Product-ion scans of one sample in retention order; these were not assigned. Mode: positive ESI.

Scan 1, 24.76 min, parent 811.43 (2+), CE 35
(666.19) 2435
(680.06) 8887
(681.12) 1925
(722.67) 2590
(736.39) 9224
(737.15) 10000
(788.19) 2455
(1164.63) 2959
(1165.59) 1683
(1221.64) 1318

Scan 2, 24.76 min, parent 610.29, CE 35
(195.19) 1313
(365.26) 1172
(368.25) 974
(397.25) 10000
(398.34) 2181
(436.33) 1161
(448.24) 8657
(449.33) 2194
(577.34) 2343
(578.28) 854

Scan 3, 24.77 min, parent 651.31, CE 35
(337.15) 1410
(436.34) 1732
(462.17) 2273
(480.03) 1020
(494.27) 6870
(495.23) 2053
(601.35) 1069
(619.30) 10000
(620.26) 3755
(633.12) 1060

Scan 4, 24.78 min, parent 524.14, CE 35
(184.16) 1689
(321.17) 1372
(361.13) 8857
(362.26) 1538
(367.05) 1177
(488.11) 998
(488.88) 5439
(504.35) 1235
(505.73) 1199
(506.75) 10000

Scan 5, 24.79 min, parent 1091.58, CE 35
(405.36) 1780
(423.46) 7026
(441.34) 2041
(555.22) 2162
(573.22) 3882
(581.42) 10000
(599.45) 8149
(731.33) 4429
(748.82) 2898
(929.17) 2915

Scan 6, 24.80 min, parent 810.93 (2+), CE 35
(665.85) 919
(680.14) 5576
(681.02) 1526
(736.66) 10000
(737.67) 2106
(788.17) 1907
(793.45) 1112
(1065.56) 1074
(1164.60) 2218
(1165.57) 1033

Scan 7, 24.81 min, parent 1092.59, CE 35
(423.35) 9497
(441.37) 3125
(555.31) 2297
(573.21) 5078
(581.41) 10000
(582.42) 2605
(599.28) 9443
(731.20) 4170
(748.97) 4500
(929.21) 2888

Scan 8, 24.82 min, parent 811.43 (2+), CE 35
(666.12) 1460
(679.83) 3049
(680.58) 3020
(722.63) 955
(736.57) 10000
(737.53) 2576
(788.16) 1744
(1164.56) 1559
(1165.59) 948
(1221.64) 944

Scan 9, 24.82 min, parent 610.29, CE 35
(195.12) 1588
(236.18) 879
(365.27) 1136
(368.19) 931
(397.29) 10000
(398.39) 2294
(436.18) 1227
(448.25) 9844
(449.29) 2341
(577.40) 2045

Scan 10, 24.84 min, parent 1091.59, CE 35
(405.52) 2756
(423.38) 8608
(441.25) 2637
(555.36) 2096
(573.20) 3230
(581.45) 10000
(599.31) 7002
(731.33) 3767
(748.98) 2020
(929.11) 2180

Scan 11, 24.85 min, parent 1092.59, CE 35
(423.36) 7896
(424.42) 1938
(441.32) 2181
(573.32) 2561
(581.41) 10000
(582.52) 1876
(599.24) 7183
(731.27) 4365
(748.88) 3542
(929.16) 2737

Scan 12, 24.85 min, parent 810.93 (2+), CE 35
(666.18) 3799
(680.06) 9375
(681.06) 1703
(722.66) 1628
(736.43) 8394
(737.06) 10000
(788.16) 2915
(1065.56) 1311
(1164.59) 3254
(1165.59) 1334

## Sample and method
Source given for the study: Glycine max
MS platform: LTQ-FT (Thermo Fisher Scientific)
This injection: cultivar: Tanbakuro; tissue: green seed; organism: Glycine max
Title: Comparison of seed metabolites among soybean varieties
Accession: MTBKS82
